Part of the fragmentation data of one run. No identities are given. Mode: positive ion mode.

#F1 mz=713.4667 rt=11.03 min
peakList <- data.frame(mass = c(713.4672, 454.2179, 693.4872, 363.1691, 580.3735, 191.1793, 453.2161, 309.2736, 401.2437, 209.1375, 464.2824, 235.0908, 524.5004, 330.2614, 692.4997, 348.3643, 694.4800, 477.2772, 551.4101, 278.2414, 299.0717, 711.5172, 195.1190, 327.0810, 253.0957, 226.1626, 527.3318, 695.6111, 537.4791, 621.5422, 710.5876, 235.1608, 309.1879, 695.4892, 357.1790, 521.3077),
  y = c(100, 12, 9, 7, 6, 6, 5, 5, 5, 5, 5, 5, 5, 5, 5, 5, 5, 4, 4, 4, 4, 4, 4, 4, 4, 4, 4, 4, 4, 4, 4, 4, 4, 4, 4, 4))

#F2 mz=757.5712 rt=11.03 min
peakList <- data.frame(mass = c(757.5701, 712.3819, 713.3704, 755.5210, 431.2479, 645.4360, 562.3862, 646.4449, 713.4327, 561.3820, 714.4534, 560.2481, 489.3336, 241.0686, 575.2605, 327.2311, 413.3741, 299.1491, 691.4923, 258.0950, 210.1323, 285.1168, 533.3140, 432.2842, 586.4069, 233.1786, 432.2285, 215.1819, 353.1952, 429.2996, 491.3491, 198.9667, 463.3542, 231.1790, 295.2108, 606.4584),
  y = c(100, 10, 9, 8, 7, 6, 5, 5, 5, 5, 4, 4, 4, 4, 4, 4, 4, 4, 4, 4, 3, 3, 3, 3, 3, 3, 3, 3, 3, 3, 3, 3, 3, 3, 3, 3))

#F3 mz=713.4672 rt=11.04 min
peakList <- data.frame(mass = c(713.4675, 567.3521, 693.4831, 694.4786, 457.4106, 483.0742, 401.2224, 279.1638, 212.1299, 374.1639, 477.3029, 527.3541, 328.0775, 580.3666, 441.1991, 601.5132, 411.3685, 595.4576, 294.2479, 361.3215, 405.1453, 311.2662, 523.4953, 225.1295, 435.2854, 449.2599, 277.2203, 657.4942, 433.3770, 453.3331, 299.2832, 614.4841, 283.2711, 577.5363, 603.5270, 710.3843),
  y = c(100, 13, 10, 5, 4, 4, 4, 4, 3, 3, 3, 3, 3, 3, 3, 3, 3, 3, 3, 3, 3, 3, 3, 3, 3, 3, 3, 3, 3, 3, 3, 3, 3, 3, 2, 2))

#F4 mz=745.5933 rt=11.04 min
peakList <- data.frame(mass = c(745.5918, 195.0032, 433.3082, 551.4954, 709.3771, 310.2823, 743.5580, 337.2459, 743.6181, 552.5051, 309.2796, 377.3182, 175.1526, 617.5082, 729.4059, 627.5158, 708.6422, 453.2501, 519.2482, 389.3110, 655.4571, 241.0737, 727.5292, 573.4974, 536.3254, 231.1625, 434.3035, 689.5126, 227.0412, 685.5172, 699.5029, 742.5573, 195.0381, 491.3234, 397.3499, 594.4574),
  y = c(100, 20, 14, 12, 12, 11, 9, 9, 8, 8, 7, 7, 7, 7, 7, 6, 6, 6, 6, 6, 6, 6, 6, 6, 6, 5, 5, 5, 5, 5, 5, 5, 5, 5, 5, 5))

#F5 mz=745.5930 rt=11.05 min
peakList <- data.frame(mass = c(745.5985, 709.3718, 195.0051, 378.3336, 551.5083, 433.3018, 201.0299, 305.0899, 377.3246, 201.1651, 319.2961, 185.1337, 217.0774, 249.1431, 615.4300, 646.4407, 742.4991, 294.2231, 434.3024, 186.1382, 219.1393, 614.4283, 616.4340, 351.2805, 283.1099, 431.3011, 491.3324, 565.3515, 743.6201, 182.0765, 351.2455, 733.5070, 743.5207, 412.3734, 214.1033, 453.3243),
  y = c(100, 14, 14, 13, 13, 13, 12, 12, 10, 10, 9, 9, 9, 9, 8, 8, 8, 8, 8, 7, 7, 7, 7, 7, 7, 7, 7, 7, 6, 6, 6, 6, 6, 6, 6, 6))

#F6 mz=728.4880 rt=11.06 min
peakList <- data.frame(mass = c(728.4837, 726.4696, 262.2545, 246.1175, 189.0972, 537.4756, 646.4641, 725.4625, 217.1553, 725.4001, 223.0583, 328.0777, 194.9962, 322.1065, 590.2409, 299.2489, 400.1501, 436.3519, 453.1968, 237.9973, 453.2677, 367.1465, 552.5123, 246.0799, 423.3262, 279.1314, 418.2229, 349.2171, 693.5378, 726.4003, 694.5461, 225.2299, 432.2843, 249.2476, 460.3820, 516.3711),
  y = c(100, 19, 16, 14, 12, 12, 12, 12, 12, 11, 11, 11, 10, 10, 10, 10, 10, 10, 10, 9, 9, 9, 9, 9, 9, 8, 8, 8, 8, 8, 8, 7, 7, 6, 6, 6))

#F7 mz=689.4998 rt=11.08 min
peakList <- data.frame(mass = c(689.4978, 241.0671, 327.0760, 565.3356, 577.3632, 579.3698, 435.3239, 439.2007, 171.1145, 687.7213, 669.6284, 409.3388, 251.0491, 195.0691, 569.7108, 242.0672, 277.2176, 363.1816, 440.2124, 277.1422, 476.2958, 578.3598, 633.4215, 454.2216, 573.4895, 523.3343, 685.6074, 687.5244, 443.3255, 582.3973, 620.5269, 649.5580, 385.1386, 467.2637, 566.3630, 351.3005),
  y = c(100, 33, 28, 25, 25, 23, 15, 15, 14, 13, 13, 11, 11, 11, 10, 10, 10, 9, 9, 9, 9, 8, 8, 8, 7, 7, 7, 7, 7, 7, 6, 6, 6, 5, 5, 4))

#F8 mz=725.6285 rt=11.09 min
peakList <- data.frame(mass = c(706.5090, 705.4915, 237.2226, 453.2160, 579.3582, 580.3562, 435.3854, 417.3761, 454.2253, 722.5477, 581.3749, 537.4795, 463.4218, 707.4993, 239.2253, 191.1844, 377.3223, 327.0817, 562.4199, 393.3473, 181.1669, 209.1333, 250.1024, 508.3271, 219.2207, 223.1622, 255.2374, 436.3783, 464.4032, 723.5184, 469.2439, 446.2174, 314.2200, 327.2020, 447.3739, 491.4911),
  y = c(100, 89, 65, 58, 58, 45, 40, 28, 26, 24, 24, 21, 20, 19, 16, 15, 15, 14, 13, 13, 12, 11, 11, 11, 11, 10, 10, 10, 10, 10, 10, 10, 9, 9, 9, 9))

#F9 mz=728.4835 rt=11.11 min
peakList <- data.frame(mass = c(728.4819, 417.3690, 237.2227, 435.3757, 725.4624, 581.3627, 436.3907, 205.1569, 251.2038, 593.5090, 181.1542, 481.4366, 253.1284, 328.2965, 492.4373, 195.0067, 537.4761, 689.5997, 259.1486, 213.1620, 255.1025, 227.1980, 219.2198, 383.3309, 454.4126, 375.2990, 457.3525, 418.3682, 539.4940, 563.5111, 433.3173, 524.5569, 726.5445, 725.5947, 677.5726, 218.1946),
  y = c(100, 36, 34, 24, 19, 11, 10, 9, 9, 8, 8, 7, 7, 7, 7, 7, 7, 7, 6, 6, 6, 6, 6, 6, 6, 6, 6, 6, 5, 5, 5, 5, 5, 5, 5, 5))

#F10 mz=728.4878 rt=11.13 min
peakList <- data.frame(mass = c(728.4903, 417.3741, 219.2098, 435.3884, 581.3598, 433.3055, 237.2183, 193.1951, 661.5392, 726.4772, 497.3731, 280.2758, 709.5073, 537.4613, 418.3781, 473.4411, 313.2770, 709.6562, 209.1149, 726.5314, 417.4521, 255.2410, 725.4758, 310.2340, 711.4165, 238.2300, 491.4371, 316.0767, 461.1763, 725.6777, 328.2464, 582.3842, 365.3138, 217.1959, 463.4019, 707.5036),
  y = c(100, 17, 11, 11, 10, 9, 9, 7, 7, 7, 7, 6, 6, 6, 6, 6, 6, 6, 5, 5, 5, 5, 5, 5, 5, 5, 5, 4, 4, 4, 4, 4, 4, 4, 4, 4))

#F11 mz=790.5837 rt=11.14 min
peakList <- data.frame(mass = c(790.5803, 786.5859, 433.3082, 445.2902, 705.5005, 703.5479, 533.3887, 579.3649, 664.0106, 725.6731, 787.2521, 674.4329, 309.0909, 679.4791, 277.2113, 733.5157, 359.0325, 284.2554, 574.5434, 689.5386, 381.2668, 668.4543, 477.3578, 445.2537, 373.0806, 593.4730, 536.4999, 378.3297, 731.5357, 309.2846, 523.2173, 533.3539, 402.3071, 430.0794, 730.4675, 225.1597),
  y = c(100, 22, 12, 11, 11, 11, 10, 10, 10, 10, 9, 9, 9, 9, 9, 9, 9, 8, 8, 8, 8, 8, 8, 8, 7, 7, 7, 7, 7, 7, 7, 7, 7, 7, 7, 7))

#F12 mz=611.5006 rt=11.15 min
peakList <- data.frame(mass = c(333.2033, 355.0709, 285.0116, 239.0958, 299.0612, 356.0665, 418.9965, 281.0539, 300.0613, 267.0000, 221.0843, 400.9910, 334.2082, 286.0123, 609.4764, 357.0659, 358.0794, 415.0328, 373.0820, 268.0000, 241.0896, 221.1200, 301.0630, 417.0308, 223.0209, 419.9939, 227.0411, 326.9734, 304.0135, 344.9828, 295.1639, 228.0219, 611.4998, 609.4413, 284.0430, 225.0424),
  y = c(100, 55, 54, 53, 51, 38, 32, 28, 20, 18, 15, 14, 14, 13, 11, 9, 9, 9, 8, 8, 8, 7, 7, 7, 7, 7, 7, 7, 6, 6, 6, 6, 6, 6, 5, 5))

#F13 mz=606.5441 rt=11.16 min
peakList <- data.frame(mass = c(355.0702, 285.0099, 239.0960, 299.0614, 419.0056, 268.9766, 415.0405, 275.1985, 281.0500, 266.9991, 303.0245, 419.9987, 300.0692, 371.1078, 604.5791, 205.0524, 303.2312, 400.9916, 263.1225, 239.2372, 419.3523, 604.5533, 209.1548, 283.0308, 403.2222, 183.1369, 207.0349, 291.1930, 495.4790, 603.4492, 495.3478, 603.8037, 333.2031, 310.0762, 417.1771),
  y = c(100, 51, 40, 36, 17, 16, 15, 13, 13, 13, 11, 10, 9, 9, 8, 8, 7, 7, 7, 7, 7, 7, 6, 6, 5, 5, 5, 4, 4, 4, 4, 4, 3, 3, 3))

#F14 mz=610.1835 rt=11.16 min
peakList <- data.frame(mass = c(355.0699, 299.0618, 285.0095, 239.0946, 356.0717, 418.9969, 267.0015, 400.9826, 281.0530, 333.2035, 221.0821, 357.0689, 300.0638, 415.0333, 268.9782, 303.0215, 344.9749, 286.0101, 373.0763, 287.0037, 301.0625, 420.0000, 401.9838, 222.0833, 420.9925, 240.0982, 402.9815, 358.0747, 334.2079, 225.0452, 241.0927, 326.9671, 267.9970, 359.0253, 269.9770, 282.0517),
  y = c(100, 43, 41, 37, 27, 20, 19, 17, 15, 15, 13, 13, 11, 11, 11, 9, 9, 8, 7, 6, 6, 6, 5, 5, 5, 5, 4, 4, 4, 4, 4, 4, 3, 3, 3, 3))

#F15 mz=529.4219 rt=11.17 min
peakList <- data.frame(mass = c(497.3944, 529.4224, 498.3963, 499.4204, 388.0383, 526.4320, 499.4794, 498.4683, 274.1359, 254.1361, 134.9048, 174.0918, 501.5842, 515.4307, 497.6711),
  y = c(100, 82, 26, 3, 2, 2, 1, 1, 1, 1, 1, 1, 1, 1, 1))

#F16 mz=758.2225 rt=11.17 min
peakList <- data.frame(mass = c(299.0608, 359.0277, 355.0690, 415.0384, 300.0638, 281.0511, 429.0897, 239.0923, 360.0242, 356.0737, 301.0543, 430.0924, 344.9748, 361.0225, 241.0937, 417.0366, 225.0440, 223.0600, 357.0663, 341.0151, 504.1042, 221.0910, 282.0551, 227.0384, 226.0470, 505.1125, 207.0385, 285.0147, 416.0400, 342.0218, 503.1008, 755.5198, 755.6191, 295.1024, 303.0199, 403.3322),
  y = c(100, 70, 56, 56, 51, 50, 42, 35, 35, 34, 28, 24, 21, 20, 19, 19, 18, 16, 16, 16, 15, 13, 13, 12, 12, 12, 10, 9, 9, 9, 9, 9, 8, 8, 7, 7))

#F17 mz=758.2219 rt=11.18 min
peakList <- data.frame(mass = c(299.0623, 359.0301, 415.0350, 239.0957, 355.0721, 281.0532, 360.0320, 429.0862, 225.0452, 301.0592, 300.0674, 341.0166, 416.0349, 503.1054, 361.0263, 430.0865, 344.9787, 342.0225, 282.0526, 417.0338, 221.0822, 357.0674, 240.0941, 475.0074, 755.5074, 285.0058, 222.0861, 504.1088, 207.0339, 286.0069, 418.0349, 283.0503, 431.0914, 373.0850, 302.0615, 356.0810),
  y = c(100, 62, 44, 39, 28, 22, 18, 18, 16, 16, 16, 14, 14, 14, 11, 10, 10, 9, 9, 9, 9, 9, 8, 8, 7, 7, 6, 6, 5, 5, 5, 5, 4, 4, 4, 4))

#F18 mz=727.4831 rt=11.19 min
peakList <- data.frame(mass = c(727.4828, 725.4708, 706.5068, 580.3615, 707.5043, 433.3107, 581.3577, 449.2978, 454.2264, 310.2736, 669.4025, 434.3512, 579.3558, 432.3029, 453.2076, 278.2680, 250.1713, 321.0794, 364.3529, 455.2308, 656.7419, 299.3112, 582.3668, 295.2358, 181.1653, 195.0081, 710.6343, 709.5134, 328.0823, 329.0826, 652.0275, 175.1461, 321.2352, 344.2943, 722.5148, 237.1941),
  y = c(100, 7, 6, 4, 4, 3, 3, 2, 2, 1, 1, 1, 1, 1, 1, 1, 1, 1, 1, 1, 1, 1, 1, 1, 1, 1, 1, 1, 1, 1, 1, 1, 1, 1, 1, 1))

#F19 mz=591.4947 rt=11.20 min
peakList <- data.frame(mass = c(591.4908, 335.2580, 588.5450, 245.1548, 269.1380, 511.4480, 513.4560, 183.1367, 588.4840, 452.4769, 454.4646, 328.3202, 517.7205, 587.5182, 337.2637, 190.0947, 315.1591, 232.1156, 332.2476, 310.3104, 263.1634, 187.1433, 429.2775, 589.5687, 273.0186, 308.2674, 529.4160, 418.9919, 589.4770, 225.1472, 347.2753, 589.3790, 179.1404, 507.2975),
  y = c(100, 20, 14, 13, 10, 9, 9, 9, 8, 8, 8, 8, 7, 7, 7, 7, 7, 7, 7, 6, 6, 6, 6, 6, 6, 6, 5, 5, 5, 4, 4, 4, 3, 3))

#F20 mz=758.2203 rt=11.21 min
peakList <- data.frame(mass = c(299.0621, 359.0273, 415.0368, 355.0690, 239.0949, 281.0499, 429.0886, 341.0164, 300.0615, 225.0426, 360.0265, 416.0352, 221.0854, 282.0495, 344.9759, 361.0256, 417.0311, 503.1062, 301.0572, 356.0686, 430.0892, 285.0091, 357.0685, 342.0166, 226.0461, 283.0569, 207.0289, 241.0947, 504.1019, 345.9836, 227.0402, 240.0948, 302.0645, 418.0271, 362.0232, 434.0459),
  y = c(100, 68, 49, 42, 33, 32, 27, 25, 21, 20, 20, 19, 14, 13, 12, 12, 11, 11, 11, 10, 10, 9, 7, 7, 6, 6, 5, 4, 4, 4, 4, 4, 4, 4, 4, 3))

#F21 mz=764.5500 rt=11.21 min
peakList <- data.frame(mass = c(705.4979, 706.4991, 418.0343, 301.0589, 299.0656, 579.3640, 417.0360, 361.0241, 300.0633, 357.0679, 302.0562, 225.0412, 360.0272, 359.0287, 356.0699, 431.0883, 343.0153, 355.0701, 707.5063, 453.2159, 580.3624, 281.0615, 362.0208, 239.0966, 227.0388, 761.5726, 285.0360, 416.0411, 432.0835, 420.0390, 284.0556, 221.0888, 241.0938, 454.2187, 358.0684, 240.0975),
  y = c(100, 69, 56, 56, 54, 50, 46, 42, 41, 35, 34, 31, 28, 27, 25, 24, 24, 24, 23, 23, 23, 22, 19, 19, 17, 16, 16, 15, 15, 15, 14, 14, 14, 14, 14, 13))

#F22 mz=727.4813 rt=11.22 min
peakList <- data.frame(mass = c(727.4828, 707.5083, 706.5035, 580.3629, 581.3632, 708.5140, 433.3049, 454.2224, 579.3579, 695.5382, 319.2248, 378.3313, 317.2017, 432.2959, 725.4559, 227.1608, 431.2966, 314.2766, 593.4008, 376.3032, 394.3298, 327.0718, 370.2746, 710.5877, 299.1998, 453.2184, 455.2267, 257.2440, 213.0382, 322.2723, 709.5366, 301.2205, 705.6066, 203.1837, 327.1678, 400.1099),
  y = c(100, 7, 6, 5, 4, 3, 3, 2, 2, 2, 2, 1, 1, 1, 1, 1, 1, 1, 1, 1, 1, 1, 1, 1, 1, 1, 1, 1, 1, 1, 1, 1, 1, 1, 1, 1))

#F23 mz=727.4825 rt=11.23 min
peakList <- data.frame(mass = c(727.4819, 706.5109, 707.5102, 580.3691, 433.3055, 431.2949, 725.4592, 581.3675, 328.0877, 432.2962, 454.2247, 377.3137, 708.5169, 538.4990, 301.2155, 378.3266, 455.2320, 239.1225, 371.2903, 453.2227, 724.8376, 696.5254, 582.3670, 183.0993, 417.3929, 601.3263, 596.3817, 299.1831, 327.0856, 423.3596, 724.3940, 415.2878, 609.3894, 675.3858, 184.0818, 252.1977),
  y = c(100, 6, 5, 4, 3, 3, 2, 2, 2, 2, 1, 1, 1, 1, 1, 1, 1, 1, 1, 1, 1, 1, 1, 1, 1, 1, 1, 1, 1, 1, 1, 1, 1, 1, 1, 1))

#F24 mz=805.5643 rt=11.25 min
peakList <- data.frame(mass = c(579.3747, 245.1903, 347.2230, 803.5881, 371.2959, 360.0729, 801.5787, 333.1660, 668.6508, 774.5516, 309.2745, 597.4704, 383.2065, 230.1525, 677.4943, 705.5049, 521.3066, 525.3412, 397.2661, 805.5748, 325.0611, 539.1896, 378.3104, 767.6191, 331.2255, 419.3500, 331.3394, 531.4186, 619.4694, 729.5202, 802.6468, 563.3330, 717.5931, 361.2166, 497.3535, 603.4457),
  y = c(100, 92, 92, 89, 87, 86, 85, 79, 79, 78, 75, 75, 74, 73, 73, 72, 71, 67, 66, 66, 65, 65, 64, 64, 63, 62, 60, 60, 59, 59, 59, 58, 57, 55, 55, 54))

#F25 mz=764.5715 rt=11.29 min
peakList <- data.frame(mass = c(705.5049, 579.3662, 706.5020, 300.0610, 453.2231, 580.3632, 727.4903, 283.0508, 305.1024, 707.5037, 302.0724, 362.0293, 359.0572, 341.0188, 419.0237, 581.3593, 323.1035, 383.1331, 704.5789, 762.5555, 547.0479, 515.3649, 239.2339, 764.5657, 329.9512, 699.5631, 285.0538, 471.3936, 301.0997, 361.0355, 336.1866, 366.1757, 545.4567, 271.3369, 716.5269, 483.2790),
  y = c(100, 54, 34, 26, 21, 20, 15, 13, 12, 11, 11, 10, 10, 10, 9, 9, 9, 9, 8, 8, 7, 7, 6, 6, 6, 6, 6, 6, 6, 6, 6, 6, 5, 5, 5, 5))

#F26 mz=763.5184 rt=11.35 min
peakList <- data.frame(mass = c(705.4984, 579.3589, 706.5015, 665.3210, 664.3227, 608.4086, 580.3472, 666.3082, 551.3325, 644.2099, 552.3317, 327.0899, 565.3507, 281.0479, 599.4324, 682.3157, 607.3785, 621.4224, 663.4575, 455.2138, 647.4338, 226.0444, 579.4213, 697.3018, 461.1196, 495.2631, 607.2446, 640.0951, 717.5745, 394.3532, 621.4891, 351.2223, 453.2244, 604.4727, 255.1616, 433.3031),
  y = c(100, 79, 56, 24, 19, 18, 17, 16, 15, 13, 12, 12, 11, 10, 10, 10, 10, 9, 9, 9, 9, 9, 9, 9, 9, 9, 9, 9, 9, 8, 8, 8, 8, 8, 8, 8))

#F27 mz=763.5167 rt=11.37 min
peakList <- data.frame(mass = c(705.5024, 664.3149, 706.5074, 696.3018, 579.3677, 664.4870, 453.2133, 551.3221, 608.4049, 679.4464, 665.3182, 579.5417, 580.3577, 409.3458, 353.3250, 607.3654, 760.5797, 666.3094, 700.5838, 707.6670, 468.7363, 490.3566, 707.4904, 552.2138, 313.2008, 212.1305, 554.3225, 551.3727, 719.4591, 697.2952, 581.3723, 585.2015, 663.4152, 607.2296, 648.7086, 663.2997),
  y = c(100, 65, 41, 34, 27, 27, 24, 17, 17, 16, 15, 14, 13, 13, 13, 13, 13, 12, 12, 12, 12, 12, 12, 12, 12, 11, 11, 11, 11, 10, 10, 10, 10, 9, 9, 9))

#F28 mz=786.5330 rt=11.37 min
peakList <- data.frame(mass = c(607.3897, 551.3292, 495.2629, 608.3971, 496.2640, 727.4760, 663.4557, 552.3303, 664.4451, 665.4534, 440.2166, 522.4680, 677.4196, 609.3955, 497.4473, 522.3552, 649.2564, 705.5150, 617.4688, 495.0434, 609.4302, 671.7307, 770.4109, 727.5299, 728.4850, 766.3795, 611.8492, 635.3612, 667.3251, 769.2160, 503.6014, 532.4062, 552.5408, 533.4235, 624.8220, 603.2012),
  y = c(100, 87, 59, 43, 42, 29, 25, 17, 16, 13, 13, 12, 12, 12, 11, 9, 9, 9, 8, 8, 8, 8, 8, 8, 8, 8, 8, 8, 7, 7, 7, 7, 6, 6, 5, 5))

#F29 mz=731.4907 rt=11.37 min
peakList <- data.frame(mass = c(728.4824, 729.4891, 727.4886, 687.4407, 686.4335, 607.3964, 720.3768, 551.3242, 662.4686, 688.4331, 691.4147, 721.3729, 728.5861, 495.2595, 648.4178, 448.2723, 688.4791, 704.3625, 591.6443, 650.2707, 439.1988, 647.4262, 691.9138, 401.2015, 668.4656, 551.3690, 727.6235, 682.9561, 705.4514, 255.1645, 351.2442, 696.5311, 194.9996, 666.3229, 496.2963, 435.3418),
  y = c(100, 52, 47, 38, 26, 17, 14, 13, 12, 11, 10, 9, 8, 8, 7, 7, 7, 6, 6, 6, 6, 6, 6, 6, 5, 5, 5, 5, 5, 5, 5, 5, 5, 4, 4, 4))

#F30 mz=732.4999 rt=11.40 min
peakList <- data.frame(mass = c(729.4922, 728.4929, 730.4912, 551.3305, 495.2604, 195.0005, 553.3496, 722.3807, 496.2588, 730.5498, 686.4349, 248.0397, 688.4343, 721.3798, 435.3246, 687.4476, 433.0979, 419.2095, 717.5369, 695.5886, 389.3412, 535.4795, 680.5500, 421.3434, 664.4503, 363.1808, 431.2208, 668.2955, 607.3717, 477.2977, 494.4075, 552.3283, 711.5180, 705.5240, 311.1939, 411.3638),
  y = c(100, 42, 24, 20, 11, 11, 10, 10, 10, 9, 9, 9, 8, 8, 7, 7, 6, 6, 6, 6, 6, 5, 5, 5, 5, 5, 5, 5, 4, 4, 4, 4, 4, 4, 4, 4))

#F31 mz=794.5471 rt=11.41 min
peakList <- data.frame(mass = c(607.3888, 551.3290, 663.4536, 495.2608, 608.3898, 791.5746, 381.2578, 496.2736, 552.3324, 664.4565, 792.5917, 705.4968, 281.1938, 433.3126, 727.4883, 739.5255, 222.1609, 275.1318, 238.0796, 565.5053, 477.3368, 552.2487, 411.1403, 434.3100, 397.2085, 261.1289, 391.3004, 345.1644, 439.2177, 775.3545, 351.1786, 453.1621, 685.4352, 435.3140, 547.2988, 668.3403),
  y = c(100, 91, 70, 36, 29, 27, 25, 24, 22, 20, 17, 17, 13, 12, 11, 11, 11, 11, 11, 10, 10, 10, 9, 9, 9, 8, 8, 8, 8, 8, 8, 8, 7, 7, 7, 7))

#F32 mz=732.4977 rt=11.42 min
peakList <- data.frame(mass = c(729.4898, 728.4879, 730.4867, 607.3882, 551.3260, 495.2668, 287.1988, 195.0169, 608.4021, 729.7487, 324.2961, 537.4843, 497.2799, 191.0317, 569.3965, 436.3234, 724.4279, 728.5869, 299.2537, 461.0027, 310.2812, 532.2443, 552.5060, 553.3299, 593.3911, 730.8860, 518.3761, 609.3924, 619.5349, 648.5093, 554.0095, 413.2167, 299.1057, 650.4319, 397.3842, 351.3656),
  y = c(100, 61, 32, 14, 9, 9, 5, 5, 5, 5, 4, 4, 4, 4, 4, 4, 4, 4, 3, 3, 3, 3, 3, 3, 3, 3, 3, 3, 3, 3, 3, 3, 3, 3, 3, 3))

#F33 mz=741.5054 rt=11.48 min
peakList <- data.frame(mass = c(741.5101, 195.0005, 683.5065, 453.1831, 300.3011, 331.2658, 739.6946, 291.2272, 382.3833, 633.4183, 379.2942, 594.1494, 706.4756, 364.2155, 570.3342, 606.4706, 495.2603, 309.1377, 391.3713, 737.5512, 273.2023, 423.3682, 702.4938, 610.4598, 739.4166, 550.5101, 396.1362, 702.5911, 565.7054, 575.4485, 617.4371, 600.5017, 467.3111, 394.3390, 707.5043, 461.4313),
  y = c(100, 18, 16, 13, 13, 13, 12, 12, 10, 10, 9, 9, 9, 9, 9, 9, 8, 8, 8, 8, 8, 8, 7, 7, 7, 7, 7, 7, 7, 7, 6, 6, 6, 6, 5, 5))

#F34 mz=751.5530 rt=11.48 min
peakList <- data.frame(mass = c(751.5464, 705.4966, 613.5312, 607.3926, 247.2117, 568.4246, 733.5391, 177.1184, 579.3723, 263.1464, 749.5886, 629.4156, 706.5291, 311.1393, 748.6010, 213.1617, 551.3411, 575.0160, 375.3111, 521.2852, 496.2802, 695.5278, 697.6821, 249.1600, 422.2347, 748.4588, 707.5028, 239.0714, 612.4730, 734.5814, 749.5530, 706.4840, 263.1721, 234.1417, 495.2631, 661.5447),
  y = c(100, 48, 26, 19, 18, 17, 16, 16, 15, 15, 15, 13, 13, 13, 13, 13, 13, 13, 12, 12, 12, 12, 12, 12, 12, 12, 12, 11, 11, 10, 10, 10, 10, 9, 9, 9))

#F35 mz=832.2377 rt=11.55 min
peakList <- data.frame(mass = c(355.0679, 341.0157, 299.0631, 356.0676, 239.1003, 705.4921, 281.0501, 359.0266, 221.0872, 300.0677, 416.0423, 225.0397, 829.6664, 415.0436, 706.4956, 360.0258, 503.1051, 342.0273, 240.0932, 344.9737, 301.0581, 358.0636, 422.0110, 357.0714, 226.0431, 295.1045, 283.0626, 323.1494, 389.2016, 247.2423, 222.0829, 577.4308, 533.0067, 362.9854, 417.0375, 707.4588),
  y = c(100, 48, 46, 45, 34, 23, 22, 21, 20, 19, 18, 18, 16, 16, 16, 16, 14, 14, 13, 13, 13, 13, 12, 11, 11, 11, 11, 11, 11, 11, 10, 10, 10, 10, 9, 9))

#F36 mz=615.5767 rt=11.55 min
peakList <- data.frame(mass = c(615.5726, 337.1358, 583.4224, 333.1963, 584.5709, 613.3533, 613.5444, 559.3043, 547.5154, 612.4896),
  y = c(100, 10, 9, 9, 8, 7, 6, 6, 5, 5))

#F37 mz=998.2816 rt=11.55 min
peakList <- data.frame(mass = c(355.0680, 359.0240, 429.0870, 371.0997, 373.0760, 356.0703, 430.0934, 357.0667, 360.0236, 299.0637, 300.0703, 281.0504, 415.0302, 445.1248, 301.0632, 372.1008, 341.0251, 239.0974, 504.1182, 240.0919, 373.1087, 550.0245, 611.9682, 268.9735, 342.9962, 475.0067, 221.0789, 285.0153, 374.1613, 342.2717, 431.0837, 283.0514, 995.0438, 361.0117, 432.0812, 503.1158),
  y = c(100, 39, 39, 31, 27, 27, 22, 18, 18, 17, 14, 14, 14, 12, 11, 10, 9, 9, 8, 7, 6, 6, 6, 6, 6, 5, 5, 5, 5, 5, 5, 4, 4, 4, 4, 4))

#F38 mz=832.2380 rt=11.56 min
peakList <- data.frame(mass = c(355.0752, 299.0629, 239.0948, 357.0721, 356.0654, 281.0504, 415.0363, 359.0308, 373.0823, 429.0896, 300.0643, 491.0532, 579.3644, 416.0480, 705.5014, 361.0337, 360.0260, 489.0495, 430.0882, 344.9776, 706.5045, 343.0323, 285.0143, 184.0784, 228.0162, 240.1008, 257.2357, 282.0618, 550.0251, 326.9572, 301.0666, 830.5810, 771.5728, 419.0027, 341.0125, 598.5272),
  y = c(100, 56, 38, 31, 28, 27, 26, 25, 23, 21, 21, 15, 15, 14, 11, 11, 10, 10, 10, 10, 10, 10, 10, 9, 9, 9, 9, 9, 9, 8, 8, 8, 8, 7, 7, 7))

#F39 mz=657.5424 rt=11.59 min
peakList <- data.frame(mass = c(379.2450, 251.1787, 377.2325, 431.3306, 252.1852, 380.2489, 221.1230, 279.2301, 345.2448, 479.2579, 293.2231, 524.4290, 185.1283, 299.2693, 262.1034, 250.1621, 654.5107, 223.1513, 183.1134, 446.3150, 546.3775, 560.3661, 610.1953, 310.3087, 639.5444, 655.5087, 375.3026, 378.2332, 204.1806, 528.8810),
  y = c(100, 30, 24, 18, 17, 16, 15, 15, 14, 13, 13, 12, 12, 11, 11, 10, 10, 10, 9, 9, 9, 9, 9, 9, 8, 8, 8, 8, 6, 5))

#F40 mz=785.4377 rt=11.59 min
peakList <- data.frame(mass = c(727.4832, 728.4723, 728.5013, 497.3799, 369.3607, 729.5324, 782.5975, 499.3109, 323.2951, 529.3887, 659.5098, 429.2874, 726.5317, 261.1685, 705.5184, 503.3222, 377.3224, 579.3828, 184.0712, 470.3519, 729.4859, 602.3455, 607.3964, 645.3985, 557.3777, 445.1791, 563.4558, 664.4391, 731.5683, 729.6644, 626.2277, 722.5869, 783.5754, 722.5187, 705.4798, 622.5286),
  y = c(100, 22, 19, 19, 17, 16, 16, 15, 13, 13, 13, 13, 13, 12, 12, 11, 11, 11, 10, 10, 10, 10, 9, 9, 9, 9, 9, 9, 8, 8, 8, 7, 7, 7, 7, 6))

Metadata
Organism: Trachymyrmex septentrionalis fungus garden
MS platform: maXis
Extract: dichloromethane/methanol
Method: C18 reversed phase, ESI, maXis Q-TOF
Material: fungus garden
Dataset: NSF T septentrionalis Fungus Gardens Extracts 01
